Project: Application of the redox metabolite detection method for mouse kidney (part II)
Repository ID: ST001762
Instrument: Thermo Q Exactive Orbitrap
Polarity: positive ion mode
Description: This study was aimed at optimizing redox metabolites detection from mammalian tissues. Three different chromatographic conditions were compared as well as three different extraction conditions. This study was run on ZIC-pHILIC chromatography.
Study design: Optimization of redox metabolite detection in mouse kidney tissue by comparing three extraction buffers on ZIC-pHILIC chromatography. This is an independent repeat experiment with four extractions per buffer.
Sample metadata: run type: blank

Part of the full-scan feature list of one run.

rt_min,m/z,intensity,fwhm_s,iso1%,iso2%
1.69,171.106,4.3e5,23,-,-
1.69,391.189,3.8e5,67,-,-
1.69,224.128,3.7e5,86,-,-
1.69,381.202,3.6e5,74,-,-
1.69,212.178,3.3e5,13,-,-
1.69,118.086,3.1e5,60,-,-
1.69,447.347,2.9e5,15,-,-
1.69,113.060,2.3e5,19,-,-
1.72,239.126,5.9e5,86,-,-
1.72,242.138,3.9e5,99,-,-
1.72,125.071,3.8e5,89,-,-
1.72,210.113,3.7e5,86,-,-
1.72,433.233,3.6e5,64,-,-
1.72,425.178,3.6e5,92,-,-
1.72,253.154,3.5e5,29,-,-
1.72,192.168,3.2e5,17,-,-
1.72,322.191,3.2e5,44,-,-
1.72,111.055,3.1e5,36,-,-
1.72,197.129,2.7e5,17,-,-
1.72,214.143,2.5e5,17,-,-
1.72,224.139,2.5e5,10,-,-
1.72,357.202,2.3e5,19,-,-
1.72,368.207,1.9e5,10,-,-
1.72,335.148,1.9e5,12,-,-
1.74,193.095,5.7e5,20,-,-
1.74,478.274,5.1e5,38,-,-
1.74,255.149,4.9e5,48,-,-
1.74,168.138,4.8e5,89,-,-
1.74,212.081,4.7e5,38,-,-
1.74,165.102,4.7e5,87,-,-
1.74,277.143,4.6e5,70,-,-
1.74,236.073,4.1e5,17,-,-
1.74,404.192,3.9e5,99,-,-
1.74,207.159,3.5e5,96,-,-
1.74,422.217,3.5e5,29,-,-
1.74,187.108,3.2e5,45,-,-
1.74,156.102,3.1e5,17,-,-
1.74,298.195,3.1e5,23,-,-
1.74,176.107,3.0e5,38,-,-
1.74,435.215,2.6e5,10,-,-
